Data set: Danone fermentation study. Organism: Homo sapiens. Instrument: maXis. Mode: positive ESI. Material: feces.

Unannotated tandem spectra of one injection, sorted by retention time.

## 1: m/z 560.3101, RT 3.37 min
[
89.0581 -> 8.9
133.0852 -> 10.1
177.1109 -> 3.1
188.1029 -> 4.3
196.0846 -> 2.5
210.1159 -> 4.3
232.1317 -> 8.0
276.1551 -> 3.2
337.1071 -> 8.4
549.3212 -> 7.2
549.8195 -> 5.6
550.3180 -> 4.0
557.2978 -> 10.4
557.8020 -> 9.6
557.8309 -> 8.7
558.3003 -> 5.4
558.3349 -> 4.7
560.3090 -> 100.0
]

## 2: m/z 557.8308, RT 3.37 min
[
87.0433 -> 20.2
89.0580 -> 80.0
133.0855 -> 100.0
144.0771 -> 15.9
166.0911 -> 36.5
177.1093 -> 55.0
188.1000 -> 17.6
210.1187 -> 19.9
232.1276 -> 41.8
254.1410 -> 30.8
276.1558 -> 22.1
277.0918 -> 24.8
331.1689 -> 15.6
546.8401 -> 15.6
547.3418 -> 17.6
549.3179 -> 85.6
549.8207 -> 23.1
555.2054 -> 23.1
]

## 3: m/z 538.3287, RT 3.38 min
[
80.0542 -> 9.8
87.0435 -> 7.2
89.0585 -> 99.9
90.0638 -> 7.3
102.0663 -> 21.9
124.0812 -> 26.9
133.0847 -> 100.0
134.0876 -> 7.7
142.0901 -> 9.9
155.0993 -> 21.6
177.1113 -> 60.4
190.1224 -> 6.2
199.1261 -> 34.2
221.1382 -> 41.3
243.1459 -> 22.5
265.1609 -> 8.3
325.1263 -> 15.3
538.3295 -> 13.2
]

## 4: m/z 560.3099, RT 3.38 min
[
87.0420 -> 2.8
89.0576 -> 8.2
133.0835 -> 8.6
144.0758 -> 3.7
177.1097 -> 4.1
188.1037 -> 5.2
207.0564 -> 2.5
210.1111 -> 2.7
221.1398 -> 2.7
232.1344 -> 2.5
283.1720 -> 2.3
337.1119 -> 3.6
549.3190 -> 6.7
549.8157 -> 3.9
557.2989 -> 5.3
557.8192 -> 9.1
558.3356 -> 8.6
560.3109 -> 100.0
]

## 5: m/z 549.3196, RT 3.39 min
[
87.0429 -> 3.3
89.0600 -> 6.8
133.0844 -> 14.5
166.0920 -> 5.2
177.1089 -> 18.9
188.1010 -> 3.7
210.1153 -> 7.5
221.1275 -> 3.5
233.0791 -> 12.3
243.1521 -> 3.4
254.1449 -> 6.7
337.1031 -> 100.0
338.1075 -> 17.6
451.1622 -> 4.4
549.3132 -> 5.0
]

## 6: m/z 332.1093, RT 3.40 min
[
121.0292 -> 4.9
149.0590 -> 100.0
150.0623 -> 15.8
165.0535 -> 4.2
332.1099 -> 18.7
]

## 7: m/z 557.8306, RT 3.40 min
[
80.0527 -> 10.4
89.0579 -> 71.0
102.0676 -> 10.6
133.0844 -> 100.0
144.0751 -> 11.7
146.0927 -> 15.8
149.0570 -> 10.2
155.0972 -> 19.0
177.1103 -> 76.3
191.1263 -> 9.8
199.1260 -> 31.5
221.1371 -> 26.0
243.1487 -> 16.7
309.1956 -> 13.3
538.3349 -> 10.4
549.3052 -> 13.3
555.3406 -> 9.6
557.8249 -> 19.2
]

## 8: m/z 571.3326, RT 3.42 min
[
89.0578 -> 53.1
124.0788 -> 8.2
133.0849 -> 100.0
144.0749 -> 21.8
155.0989 -> 9.0
166.0900 -> 17.5
175.0961 -> 8.3
177.1105 -> 38.0
188.1032 -> 30.4
210.1158 -> 15.7
243.1505 -> 8.5
254.1454 -> 26.6
261.1004 -> 9.6
265.1603 -> 8.6
337.1075 -> 14.4
365.1343 -> 55.2
568.3049 -> 11.7
569.3362 -> 10.8
]

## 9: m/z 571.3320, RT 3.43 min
[
87.0422 -> 23.8
89.0590 -> 53.3
117.0879 -> 18.4
133.0839 -> 43.2
166.0929 -> 16.8
177.1100 -> 30.5
184.0746 -> 26.3
188.1075 -> 19.0
210.1218 -> 35.9
231.0578 -> 22.5
232.1322 -> 33.3
261.1117 -> 34.3
276.1522 -> 25.7
361.1675 -> 21.6
365.1300 -> 100.0
568.3138 -> 16.8
569.3247 -> 21.3
569.3589 -> 34.6
]

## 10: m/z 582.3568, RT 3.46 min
[
89.0613 -> 27.1
102.0649 -> 21.4
124.0766 -> 15.4
125.0824 -> 13.5
131.0730 -> 19.2
133.0849 -> 100.0
155.0999 -> 28.3
177.1102 -> 66.7
181.0493 -> 16.0
191.0657 -> 15.7
199.1215 -> 25.8
221.1336 -> 53.5
243.1504 -> 48.7
265.1619 -> 41.5
267.1477 -> 17.9
337.1071 -> 21.7
338.1073 -> 14.1
339.1072 -> 15.4
]

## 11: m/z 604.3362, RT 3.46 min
[
89.0590 -> 21.9
133.0855 -> 20.0
177.1127 -> 11.6
181.0474 -> 4.6
220.1159 -> 4.6
221.1418 -> 12.6
233.0700 -> 4.6
285.0697 -> 5.0
289.1018 -> 19.9
335.1895 -> 5.0
337.1080 -> 6.8
365.1319 -> 6.0
593.3449 -> 9.1
593.8445 -> 15.8
601.3209 -> 12.7
601.8588 -> 20.1
602.3651 -> 17.6
604.3342 -> 100.0
]

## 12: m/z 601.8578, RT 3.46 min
[
80.0522 -> 22.8
89.0588 -> 100.0
102.0620 -> 16.2
133.0824 -> 66.2
177.1108 -> 59.9
190.1149 -> 16.2
194.0431 -> 15.8
199.1247 -> 37.5
261.0615 -> 15.1
289.1059 -> 44.5
290.1043 -> 23.5
365.1313 -> 29.8
407.0594 -> 41.9
467.0804 -> 14.3
586.5444 -> 14.7
593.3425 -> 46.7
593.8476 -> 30.2
599.3811 -> 18.8
]

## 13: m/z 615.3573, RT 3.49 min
[
89.0578 -> 50.0
102.0660 -> 41.2
133.0852 -> 100.0
177.1053 -> 16.4
181.0485 -> 32.5
188.1073 -> 16.4
199.1244 -> 17.8
210.1136 -> 16.7
221.1380 -> 15.8
232.1306 -> 32.2
254.1399 -> 42.9
265.1635 -> 16.7
296.1923 -> 14.4
325.1496 -> 14.1
337.1048 -> 25.7
613.2947 -> 22.3
613.3629 -> 39.8
615.3558 -> 23.7
]

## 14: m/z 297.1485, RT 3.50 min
[
107.0475 -> 26.6
124.0782 -> 11.3
126.0916 -> 12.2
129.0675 -> 14.9
133.0602 -> 16.0
135.0436 -> 23.7
136.0488 -> 10.4
137.0583 -> 18.1
149.0572 -> 17.2
178.0755 -> 10.2
199.0752 -> 11.3
209.1176 -> 15.6
211.0787 -> 15.1
221.1154 -> 9.7
225.0899 -> 34.8
238.0987 -> 11.7
279.1390 -> 18.5
297.1503 -> 100.0
]

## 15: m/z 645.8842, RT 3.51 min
[
89.0586 -> 29.7
133.0835 -> 37.1
149.0612 -> 16.3
221.1353 -> 13.4
243.1495 -> 17.6
315.1238 -> 11.7
331.1425 -> 12.3
333.2057 -> 13.0
335.1816 -> 12.7
337.1043 -> 75.2
365.1324 -> 13.6
634.9018 -> 24.4
635.3901 -> 14.3
637.3661 -> 13.4
637.8696 -> 18.7
643.3992 -> 11.7
643.9116 -> 31.0
645.8843 -> 100.0
]

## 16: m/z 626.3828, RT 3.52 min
[
89.0579 -> 45.6
102.0666 -> 13.7
107.0481 -> 12.4
117.0870 -> 6.7
125.0581 -> 6.6
133.0634 -> 13.0
133.0852 -> 54.4
151.0376 -> 100.0
155.1013 -> 11.5
169.0479 -> 10.5
177.1103 -> 25.3
187.1063 -> 8.7
195.9834 -> 7.2
199.1242 -> 15.7
221.1361 -> 8.6
313.0902 -> 38.1
314.0995 -> 6.8
624.3809 -> 7.4
]

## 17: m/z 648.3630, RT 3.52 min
[
133.0847 -> 4.4
151.0379 -> 3.0
337.1035 -> 100.0
338.1098 -> 15.4
637.3715 -> 3.0
645.8870 -> 14.9
648.3621 -> 27.5
]

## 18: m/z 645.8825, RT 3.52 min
[
89.0574 -> 41.3
124.0774 -> 11.4
133.0862 -> 35.7
149.0586 -> 25.4
151.0374 -> 22.6
177.1077 -> 9.6
210.1180 -> 9.8
221.1409 -> 11.0
243.1509 -> 11.2
313.0940 -> 14.9
334.1107 -> 11.2
335.1824 -> 15.6
337.1033 -> 100.0
419.1832 -> 11.2
637.8831 -> 9.8
643.1946 -> 10.0
643.9015 -> 12.1
645.8813 -> 57.8
]

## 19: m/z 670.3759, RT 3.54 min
[
89.0584 -> 7.2
133.0860 -> 5.8
144.0768 -> 7.4
166.0943 -> 7.1
337.1003 -> 4.4
343.1338 -> 4.3
353.0685 -> 4.6
443.1634 -> 4.9
520.2753 -> 4.1
655.3575 -> 4.0
659.3856 -> 10.8
659.8805 -> 11.0
667.3567 -> 9.3
667.8143 -> 6.6
667.8933 -> 29.7
668.3912 -> 19.2
668.4332 -> 6.0
670.3741 -> 100.0
]

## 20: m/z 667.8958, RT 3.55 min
[
89.0610 -> 94.3
133.0820 -> 89.9
144.0782 -> 14.8
166.0890 -> 29.2
173.1041 -> 15.3
177.1108 -> 38.0
210.1165 -> 16.2
220.2072 -> 16.2
288.1685 -> 16.2
318.2038 -> 18.8
353.0905 -> 15.3
355.1132 -> 20.1
365.1873 -> 21.4
366.1384 -> 20.5
386.0624 -> 22.3
563.2194 -> 18.3
659.3815 -> 19.2
667.9012 -> 100.0
]

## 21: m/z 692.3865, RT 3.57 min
[
89.0587 -> 6.5
133.0874 -> 7.8
166.0918 -> 6.8
177.1118 -> 4.5
188.0973 -> 5.7
265.0828 -> 4.5
337.1070 -> 5.2
349.1616 -> 10.0
375.1749 -> 9.0
381.1991 -> 5.6
465.2640 -> 4.3
681.3842 -> 10.5
681.8947 -> 7.3
682.4135 -> 7.2
689.3913 -> 6.3
689.9070 -> 36.2
690.4118 -> 24.5
692.3870 -> 100.0
]

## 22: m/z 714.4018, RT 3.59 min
[
131.0478 -> 7.1
133.0854 -> 8.0
144.0791 -> 5.1
166.0938 -> 8.3
255.1019 -> 5.1
306.1630 -> 4.9
333.1806 -> 5.1
337.1064 -> 8.6
342.1448 -> 4.9
351.2259 -> 5.1
389.1969 -> 5.1
672.7905 -> 6.0
703.4158 -> 15.1
703.9148 -> 7.8
711.3909 -> 5.1
711.9278 -> 34.4
712.4262 -> 27.5
714.4084 -> 100.0
]

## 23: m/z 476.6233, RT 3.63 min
[
80.0530 -> 24.7
87.0426 -> 24.1
89.0586 -> 88.9
102.0671 -> 34.5
107.0712 -> 9.3
133.0844 -> 100.0
142.0994 -> 10.9
150.1048 -> 10.6
155.0982 -> 24.7
165.1049 -> 10.9
177.1116 -> 33.2
199.1295 -> 17.8
221.1402 -> 28.1
266.1444 -> 14.6
267.1682 -> 14.6
362.1852 -> 9.6
371.2367 -> 11.9
463.7495 -> 9.3
]

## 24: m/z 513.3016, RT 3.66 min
[
89.0578 -> 100.0
90.0631 -> 19.5
102.0694 -> 22.1
124.0782 -> 17.0
133.0831 -> 69.7
134.0876 -> 14.5
144.0781 -> 29.8
146.0991 -> 11.3
155.1026 -> 23.8
157.0848 -> 12.0
175.0957 -> 11.8
177.1099 -> 59.7
188.0991 -> 13.8
209.1543 -> 12.0
221.1376 -> 43.8
254.1211 -> 11.8
297.2109 -> 14.3
319.0977 -> 11.8
]

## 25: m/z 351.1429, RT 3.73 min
[
85.0614 -> 7.1
92.0531 -> 7.8
119.0667 -> 7.8
121.0606 -> 7.6
129.0582 -> 9.1
149.0592 -> 10.3
167.0714 -> 8.8
181.1190 -> 7.4
209.9215 -> 8.3
267.0721 -> 7.4
290.1644 -> 8.3
291.1234 -> 7.6
294.2098 -> 7.4
315.0340 -> 9.1
349.1266 -> 8.1
349.1538 -> 9.6
349.1955 -> 22.5
351.1436 -> 100.0
]

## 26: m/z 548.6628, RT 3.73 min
[
89.0586 -> 8.0
131.0659 -> 4.2
133.0879 -> 7.5
177.1096 -> 7.8
233.0765 -> 11.4
234.0822 -> 5.2
337.0654 -> 11.1
337.1042 -> 100.0
337.1876 -> 3.1
338.1062 -> 13.9
]

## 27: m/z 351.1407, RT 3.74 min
[
91.0513 -> 9.5
127.1099 -> 13.3
135.0831 -> 8.0
184.0514 -> 8.5
199.0311 -> 8.0
230.9765 -> 8.8
251.1257 -> 8.5
257.0365 -> 10.1
277.1863 -> 8.5
283.7620 -> 9.3
288.0573 -> 10.5
289.1442 -> 8.3
291.1392 -> 14.6
306.1037 -> 8.3
333.2019 -> 8.3
337.1870 -> 8.3
349.1948 -> 31.4
351.1417 -> 100.0
]

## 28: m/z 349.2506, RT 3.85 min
[
99.0447 -> 5.8
127.1467 -> 4.9
163.0722 -> 7.0
169.0629 -> 6.5
175.0705 -> 7.7
177.0574 -> 5.4
183.2011 -> 6.5
251.1253 -> 4.9
261.1064 -> 5.3
289.1461 -> 4.9
295.3373 -> 4.9
330.1992 -> 6.2
331.2372 -> 54.2
332.2361 -> 6.3
333.2435 -> 6.0
347.1409 -> 7.0
347.1818 -> 9.1
349.2477 -> 100.0
]

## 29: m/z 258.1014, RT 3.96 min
[
105.0329 -> 24.6
106.0351 -> 4.7
117.0896 -> 10.1
124.0448 -> 3.9
160.9893 -> 14.5
163.0734 -> 30.0
164.0777 -> 14.9
177.0678 -> 4.1
179.0001 -> 23.7
191.0607 -> 10.4
197.0117 -> 36.4
197.0822 -> 29.4
206.0879 -> 14.2
209.0642 -> 4.7
215.0222 -> 55.7
216.0269 -> 5.6
255.0554 -> 5.9
258.1014 -> 100.0
]

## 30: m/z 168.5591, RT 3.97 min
[
77.0335 -> 3.8
97.9881 -> 6.6
105.0325 -> 100.0
106.0371 -> 9.4
115.0061 -> 12.0
131.0017 -> 14.3
133.0149 -> 7.3
134.0204 -> 4.3
147.0302 -> 4.5
149.0139 -> 14.7
151.0275 -> 5.6
155.0362 -> 8.5
157.0520 -> 34.2
157.1885 -> 9.4
161.0349 -> 4.5
166.0583 -> 56.4
167.0536 -> 5.8
]

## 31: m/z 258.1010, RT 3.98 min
[
105.0328 -> 30.2
106.0363 -> 8.2
117.0899 -> 12.1
160.9913 -> 13.2
163.0748 -> 18.2
164.0782 -> 24.1
179.0000 -> 29.0
191.0600 -> 5.0
197.0102 -> 46.0
197.0824 -> 22.5
198.0159 -> 3.5
206.0874 -> 13.2
207.0549 -> 4.1
209.0667 -> 4.9
215.0222 -> 60.8
216.0258 -> 7.8
240.1307 -> 6.9
258.1011 -> 100.0
]

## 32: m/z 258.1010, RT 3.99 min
[
105.0327 -> 23.1
106.0364 -> 4.9
117.0899 -> 9.5
118.0944 -> 2.8
145.0668 -> 2.7
160.9897 -> 5.6
163.0735 -> 26.6
164.0793 -> 22.9
179.0017 -> 19.3
191.0588 -> 3.6
197.0121 -> 26.0
197.0828 -> 31.5
206.0882 -> 21.7
209.0652 -> 5.7
215.0219 -> 31.6
239.1295 -> 4.4
240.1295 -> 5.7
258.1022 -> 100.0
]

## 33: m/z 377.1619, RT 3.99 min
[
160.9882 -> 3.2
179.0011 -> 5.2
197.0119 -> 7.9
197.0826 -> 6.1
215.0247 -> 4.1
258.1020 -> 100.0
259.1036 -> 4.9
295.0848 -> 6.3
]

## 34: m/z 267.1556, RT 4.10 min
[
81.0689 -> 2.8
89.0565 -> 3.0
91.0527 -> 2.7
95.0846 -> 3.5
121.0203 -> 2.8
125.0585 -> 3.9
129.0548 -> 2.9
149.0063 -> 2.8
149.0585 -> 4.2
178.9966 -> 2.9
188.0898 -> 4.9
197.0211 -> 2.8
198.9667 -> 2.8
209.0350 -> 2.8
221.0970 -> 4.0
223.0483 -> 5.1
236.1234 -> 2.8
267.1565 -> 100.0
]

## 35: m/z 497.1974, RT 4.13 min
[
197.0927 -> 4.5
235.1291 -> 3.8
259.0938 -> 100.0
260.0998 -> 19.8
261.1086 -> 75.8
262.1138 -> 10.7
377.1548 -> 7.1
378.1566 -> 3.4
437.1766 -> 8.0
497.2007 -> 68.1
]

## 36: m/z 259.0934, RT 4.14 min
[
137.0564 -> 1.3
259.0935 -> 100.0
]

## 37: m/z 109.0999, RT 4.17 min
[
77.9994 -> 5.9
81.0693 -> 13.0
87.0027 -> 11.8
96.0090 -> 4.5
109.0999 -> 100.0
]

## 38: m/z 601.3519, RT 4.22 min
[
107.0477 -> 49.5
121.0628 -> 4.8
133.0645 -> 10.3
147.0803 -> 9.0
189.1261 -> 12.1
190.1323 -> 3.9
259.0936 -> 4.6
261.0817 -> 7.0
261.1078 -> 14.2
283.1282 -> 4.9
283.1681 -> 100.0
284.1710 -> 28.3
337.1068 -> 4.3
353.1586 -> 3.5
365.1351 -> 73.0
366.1367 -> 15.7
367.1390 -> 3.6
599.2336 -> 14.9
]

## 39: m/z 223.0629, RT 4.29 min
[
79.0410 -> 49.2
105.0338 -> 68.7
114.9918 -> 61.2
119.0793 -> 41.8
123.1115 -> 37.3
137.0833 -> 44.8
146.9333 -> 37.3
149.0283 -> 37.3
151.0263 -> 46.3
189.0471 -> 44.8
190.9970 -> 74.6
197.0449 -> 53.7
207.0334 -> 49.2
208.0303 -> 73.1
209.0095 -> 70.2
215.2462 -> 41.8
219.1095 -> 52.2
223.0618 -> 100.0
]

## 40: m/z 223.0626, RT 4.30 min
[
106.0344 -> 6.8
126.0456 -> 9.0
131.9756 -> 7.9
135.0585 -> 7.9
142.0459 -> 11.3
145.0158 -> 9.0
148.0784 -> 9.3
191.0002 -> 11.9
195.0182 -> 7.6
200.2417 -> 14.4
201.0436 -> 8.8
201.0938 -> 9.3
202.1008 -> 10.7
205.1652 -> 8.2
207.0331 -> 14.7
209.0140 -> 18.6
213.0934 -> 8.2
223.0628 -> 100.0
]

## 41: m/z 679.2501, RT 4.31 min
[
298.9299 -> 3.4
335.1813 -> 3.7
337.1051 -> 44.2
338.1080 -> 7.2
339.1030 -> 4.3
352.2160 -> 4.3
365.0903 -> 4.7
365.1345 -> 100.0
366.1377 -> 14.5
367.1220 -> 8.1
541.1461 -> 3.1
]

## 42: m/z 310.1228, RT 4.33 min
[
100.0205 -> 42.5
101.0235 -> 6.9
102.0165 -> 6.1
116.0151 -> 44.5
118.0310 -> 41.2
139.1116 -> 7.9
155.1062 -> 5.5
165.1255 -> 5.9
166.9554 -> 100.0
168.9494 -> 7.1
177.1289 -> 5.2
184.9651 -> 6.3
223.0176 -> 16.3
254.0616 -> 14.6
255.0589 -> 5.3
279.0779 -> 11.4
293.2123 -> 20.3
310.1274 -> 21.2
]

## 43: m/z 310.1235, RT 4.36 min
[
82.9869 -> 3.2
100.0197 -> 38.6
102.0150 -> 4.2
116.0161 -> 30.1
118.0316 -> 38.9
166.9550 -> 100.0
184.9670 -> 13.2
197.0215 -> 3.0
223.0180 -> 21.9
224.0220 -> 4.4
225.0234 -> 3.3
254.0614 -> 18.3
279.0879 -> 5.7
280.0852 -> 3.6
310.1216 -> 25.0
]

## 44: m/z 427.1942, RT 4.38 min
[
113.0572 -> 8.0
113.0980 -> 12.9
117.0891 -> 14.7
145.0480 -> 11.6
149.0583 -> 100.0
159.1147 -> 9.0
163.0703 -> 10.3
165.0548 -> 9.6
165.0943 -> 8.0
166.0954 -> 8.3
184.1415 -> 11.4
261.1247 -> 11.6
275.1300 -> 25.8
288.0517 -> 8.8
296.1174 -> 10.9
367.1496 -> 8.8
393.2456 -> 9.8
415.6901 -> 9.0
]

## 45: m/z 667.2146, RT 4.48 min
[
337.1044 -> 49.9
338.1051 -> 9.4
353.0984 -> 100.0
354.1029 -> 26.1
]

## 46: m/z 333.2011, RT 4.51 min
[
85.1067 -> 3.1
105.0321 -> 4.7
121.0273 -> 10.2
149.0589 -> 100.0
150.0565 -> 6.9
165.0550 -> 8.3
333.2019 -> 14.1
]

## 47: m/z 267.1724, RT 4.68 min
[
82.9884 -> 75.9
91.0526 -> 9.4
91.0739 -> 13.3
105.0326 -> 11.2
111.0821 -> 9.4
147.1161 -> 9.7
155.0452 -> 100.0
156.0773 -> 10.8
188.9256 -> 10.8
193.1255 -> 11.5
198.9389 -> 9.4
211.1054 -> 24.5
212.1091 -> 15.5
219.0508 -> 9.4
247.1258 -> 10.1
249.1474 -> 10.1
250.1359 -> 10.1
255.0298 -> 12.6
]

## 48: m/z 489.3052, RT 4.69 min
[
124.1159 -> 8.4
126.0941 -> 8.6
261.1087 -> 8.6
269.0114 -> 8.4
277.0646 -> 7.6
277.1778 -> 9.4
330.9242 -> 11.3
372.1623 -> 8.1
375.0720 -> 9.2
376.1527 -> 7.6
397.1125 -> 8.6
400.1654 -> 9.2
435.1874 -> 8.1
456.2278 -> 7.9
486.2863 -> 8.6
487.2641 -> 11.0
487.3047 -> 15.2
489.3035 -> 100.0
]

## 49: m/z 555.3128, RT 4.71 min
[
123.0407 -> 19.3
185.1016 -> 22.2
206.1647 -> 14.6
227.1308 -> 24.4
261.1031 -> 14.6
269.1345 -> 100.0
270.1434 -> 38.0
292.1199 -> 14.9
307.2110 -> 14.2
309.1648 -> 63.0
337.1085 -> 15.2
389.2068 -> 13.3
430.2401 -> 23.7
503.4252 -> 13.9
521.3289 -> 13.3
552.3202 -> 19.9
553.2664 -> 19.6
555.3195 -> 84.2
]

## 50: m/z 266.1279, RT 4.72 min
[
89.0204 -> 30.1
105.0319 -> 19.2
135.0267 -> 15.7
154.0030 -> 59.8
155.0438 -> 15.3
163.0080 -> 100.0
174.0850 -> 18.8
182.0342 -> 81.6
189.0382 -> 19.7
190.8993 -> 17.9
191.0358 -> 28.8
201.0421 -> 16.6
210.0668 -> 69.9
219.0552 -> 45.4
237.0660 -> 65.1
238.0971 -> 33.2
247.0526 -> 15.3
249.1569 -> 15.7
]

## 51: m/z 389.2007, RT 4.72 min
[
133.0657 -> 12.8
137.0225 -> 13.5
154.0026 -> 33.7
163.0049 -> 33.7
184.0179 -> 14.8
207.0525 -> 12.8
210.0641 -> 53.5
219.0544 -> 31.3
237.0653 -> 12.8
238.0962 -> 58.6
266.1311 -> 100.0
267.1257 -> 29.0
316.2474 -> 12.5
317.2129 -> 13.8
321.1266 -> 13.5
342.6788 -> 13.1
349.1142 -> 12.5
369.1835 -> 12.5
]

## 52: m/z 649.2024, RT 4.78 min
[
335.0880 -> 28.4
336.0965 -> 4.7
337.1040 -> 100.0
337.2403 -> 4.0
338.1093 -> 14.5
]

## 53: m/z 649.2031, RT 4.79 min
[
335.0865 -> 25.5
335.2208 -> 3.8
336.0864 -> 5.7
337.1042 -> 100.0
337.2383 -> 3.6
338.1080 -> 18.0
]

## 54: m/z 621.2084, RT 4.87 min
[
307.0937 -> 100.0
308.0965 -> 15.0
337.1051 -> 31.8
338.1034 -> 4.4
619.3914 -> 3.6
]

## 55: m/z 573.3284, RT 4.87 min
[
85.0626 -> 6.7
89.0570 -> 6.1
123.0787 -> 6.2
124.0822 -> 6.4
171.1024 -> 11.6
227.1260 -> 8.1
245.1433 -> 5.9
261.1109 -> 70.3
262.1150 -> 7.2
337.1041 -> 100.0
338.1086 -> 10.2
365.1312 -> 23.6
369.2231 -> 13.9
370.2395 -> 6.2
386.2205 -> 7.9
413.2144 -> 8.4
555.3074 -> 11.7
571.3236 -> 9.9
]

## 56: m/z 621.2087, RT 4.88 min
[
83.0464 -> 4.5
149.0945 -> 5.4
203.0692 -> 4.4
263.1433 -> 4.3
307.0930 -> 100.0
308.1004 -> 24.9
309.0971 -> 6.5
336.2319 -> 4.9
337.1040 -> 30.3
338.1119 -> 6.3
365.1371 -> 5.3
379.1134 -> 4.3
414.0172 -> 5.8
440.2397 -> 5.9
523.0598 -> 4.3
559.2992 -> 5.3
569.1447 -> 4.3
619.3873 -> 4.4
]

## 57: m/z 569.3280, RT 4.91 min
[
113.0980 -> 8.6
149.0629 -> 17.1
152.1614 -> 10.4
195.1453 -> 8.6
215.0175 -> 8.6
227.1269 -> 11.1
261.1010 -> 9.0
333.2039 -> 23.1
334.2253 -> 9.0
337.0988 -> 10.2
381.2162 -> 10.2
383.2054 -> 16.4
409.2167 -> 14.1
415.2506 -> 10.7
562.8575 -> 8.1
566.3857 -> 15.3
567.3463 -> 14.8
569.3232 -> 100.0
]

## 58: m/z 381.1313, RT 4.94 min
[
89.0563 -> 9.3
123.0788 -> 11.3
125.0955 -> 9.3
135.0822 -> 10.6
151.1140 -> 8.0
163.1170 -> 9.0
170.0958 -> 28.9
179.0995 -> 9.0
219.1469 -> 10.9
235.0212 -> 9.3
277.1778 -> 8.0
283.0887 -> 9.0
356.1966 -> 12.9
379.1150 -> 66.3
379.2083 -> 16.1
379.2433 -> 28.3
379.2988 -> 17.4
381.1275 -> 100.0
]

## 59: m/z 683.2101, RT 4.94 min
[
217.0457 -> 20.1
335.2155 -> 7.7
337.1049 -> 100.0
337.2348 -> 4.1
338.1049 -> 14.6
339.1123 -> 5.3
365.1350 -> 13.2
366.1411 -> 9.0
369.0962 -> 34.3
370.0982 -> 10.5
681.3417 -> 7.5
]

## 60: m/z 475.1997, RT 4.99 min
[
89.0593 -> 12.7
105.0340 -> 15.2
117.0886 -> 11.4
149.0236 -> 28.1
149.0587 -> 39.5
159.0616 -> 8.7
161.0365 -> 9.5
163.0761 -> 100.0
164.0775 -> 9.3
193.0845 -> 8.5
232.0999 -> 7.2
234.0826 -> 8.3
237.0785 -> 8.7
275.1433 -> 7.0
295.1211 -> 11.8
355.1731 -> 12.9
361.1196 -> 10.4
415.1843 -> 10.6
]

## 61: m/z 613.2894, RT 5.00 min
[
125.0987 -> 16.7
133.0874 -> 13.2
217.1527 -> 14.1
227.0583 -> 12.9
227.1283 -> 31.4
245.0724 -> 12.9
259.1784 -> 11.7
261.1045 -> 14.7
263.0839 -> 14.7
273.0995 -> 12.3
337.1077 -> 16.7
338.1075 -> 12.9
375.2138 -> 12.9
425.1862 -> 39.0
443.1613 -> 13.5
471.1914 -> 12.0
611.3356 -> 24.0
613.2878 -> 100.0
]

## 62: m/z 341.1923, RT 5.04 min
[
99.0530 -> 5.8
105.0322 -> 18.0
106.0380 -> 4.5
141.0908 -> 4.9
149.0605 -> 7.7
163.0744 -> 100.0
164.0801 -> 12.9
189.0470 -> 7.2
219.1366 -> 4.7
221.1068 -> 5.4
284.9996 -> 4.9
285.1401 -> 4.9
286.2807 -> 5.9
300.1462 -> 4.9
311.0469 -> 5.6
321.2102 -> 8.4
339.1091 -> 19.9
341.1944 -> 76.0
]

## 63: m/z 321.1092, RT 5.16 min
[
133.0480 -> 1.3
139.0788 -> 1.2
145.0855 -> 2.7
168.1069 -> 1.3
173.0858 -> 1.2
176.1886 -> 1.2
211.0874 -> 1.9
227.0506 -> 1.3
238.9681 -> 1.3
244.0931 -> 1.2
246.9932 -> 3.1
260.1421 -> 1.2
276.1187 -> 1.2
281.1051 -> 1.2
301.2933 -> 2.3
319.1895 -> 1.6
319.3025 -> 10.0
321.1082 -> 100.0
]

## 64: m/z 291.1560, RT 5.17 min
[
95.0448 -> 6.4
99.0787 -> 6.4
115.0057 -> 7.6
121.0963 -> 6.1
167.1062 -> 6.4
173.0901 -> 6.4
173.1123 -> 6.8
180.9902 -> 6.8
195.1124 -> 6.8
214.1005 -> 6.1
234.1830 -> 6.1
241.1091 -> 8.0
259.1690 -> 8.0
274.1824 -> 7.8
277.0595 -> 7.8
282.1166 -> 7.3
285.0037 -> 6.4
291.1559 -> 100.0
]

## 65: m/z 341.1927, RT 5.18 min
[
105.0331 -> 19.2
118.9180 -> 1.8
123.0824 -> 1.8
160.1424 -> 1.7
163.0757 -> 37.2
172.9506 -> 1.7
179.0047 -> 2.6
191.1803 -> 1.8
199.0729 -> 2.6
269.1361 -> 2.2
271.0158 -> 1.8
284.1009 -> 2.0
285.1298 -> 11.8
287.1563 -> 1.9
339.1077 -> 5.0
339.1742 -> 2.7
339.2487 -> 3.9
341.1935 -> 100.0
]

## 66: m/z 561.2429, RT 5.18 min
[
187.0518 -> 36.0
197.0115 -> 11.6
243.1158 -> 14.3
277.2339 -> 8.6
305.1758 -> 9.5
335.1819 -> 10.1
381.1778 -> 19.2
382.1758 -> 9.1
385.2275 -> 10.1
405.2076 -> 12.2
441.2054 -> 22.1
442.2086 -> 15.4
501.1343 -> 11.8
501.2184 -> 53.5
502.2332 -> 16.4
505.1912 -> 12.4
559.3230 -> 16.8
561.2440 -> 100.0
]

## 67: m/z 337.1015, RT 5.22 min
[
189.1616 -> 0.7
202.0452 -> 0.5
212.1366 -> 0.6
223.0848 -> 0.6
231.0598 -> 0.5
254.7425 -> 0.6
319.1445 -> 0.5
335.2191 -> 12.6
337.1040 -> 100.0
]

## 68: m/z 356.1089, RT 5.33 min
[
105.0321 -> 22.8
149.0588 -> 100.0
179.0034 -> 5.7
197.0116 -> 4.0
215.0197 -> 5.0
217.0688 -> 3.6
311.0800 -> 6.2
356.1089 -> 33.2
]

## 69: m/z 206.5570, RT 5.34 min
[
105.0323 -> 100.0
106.0346 -> 7.3
124.0837 -> 3.2
147.9782 -> 4.9
148.0872 -> 5.7
150.9824 -> 3.1
160.9963 -> 8.4
165.1089 -> 5.5
166.0856 -> 3.3
179.0028 -> 13.0
180.0090 -> 3.3
195.0462 -> 10.2
196.9844 -> 4.3
197.0140 -> 16.2
204.0526 -> 18.4
]

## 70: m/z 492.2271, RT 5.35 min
[
105.0319 -> 10.8
149.0594 -> 23.0
179.0015 -> 4.5
197.0117 -> 5.3
215.0221 -> 7.0
334.0967 -> 100.0
335.0993 -> 9.0
336.0961 -> 3.0
371.0827 -> 4.2
389.0900 -> 3.3
475.1071 -> 10.3
]

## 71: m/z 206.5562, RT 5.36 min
[
77.0353 -> 7.6
105.0321 -> 100.0
106.0358 -> 9.7
119.0802 -> 5.8
126.9825 -> 11.7
134.9729 -> 4.6
137.9981 -> 4.0
148.0842 -> 16.5
150.9796 -> 8.3
160.9832 -> 6.2
165.1122 -> 27.4
166.0956 -> 7.6
177.0912 -> 4.4
183.9991 -> 4.4
195.0442 -> 5.6
196.1216 -> 16.3
197.0114 -> 25.1
204.0538 -> 26.0
]

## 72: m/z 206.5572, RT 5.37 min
[
77.0388 -> 6.0
83.0600 -> 4.4
105.0095 -> 3.5
105.0323 -> 100.0
106.0344 -> 15.8
119.0021 -> 3.2
135.0343 -> 4.0
144.9942 -> 3.2
148.0843 -> 10.0
150.9818 -> 3.3
160.9909 -> 12.8
165.1102 -> 10.7
179.0029 -> 21.6
184.0937 -> 4.0
195.0497 -> 50.2
197.0094 -> 13.2
198.0192 -> 5.4
204.0515 -> 4.6
]

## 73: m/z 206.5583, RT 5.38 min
[
95.0503 -> 4.8
105.0312 -> 100.0
113.0588 -> 5.3
124.0859 -> 6.5
132.9775 -> 7.4
148.0835 -> 13.9
160.9707 -> 6.9
163.1088 -> 7.4
164.9972 -> 4.8
165.1130 -> 6.7
166.0966 -> 4.2
168.0071 -> 7.6
179.0008 -> 25.4
194.9735 -> 3.9
195.0129 -> 13.6
195.0523 -> 6.9
197.0088 -> 26.6
204.0556 -> 12.9
]

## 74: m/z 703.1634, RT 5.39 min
[
149.0593 -> 29.7
160.9945 -> 9.1
179.0000 -> 16.9
197.0110 -> 22.0
267.0569 -> 10.0
323.1363 -> 7.5
330.8647 -> 9.7
337.1059 -> 13.7
387.1792 -> 8.6
389.0342 -> 7.3
389.1954 -> 9.2
390.0460 -> 8.0
391.1901 -> 14.5
407.0536 -> 100.0
408.0528 -> 21.9
409.0533 -> 59.1
425.0664 -> 7.3
703.1566 -> 11.9
]
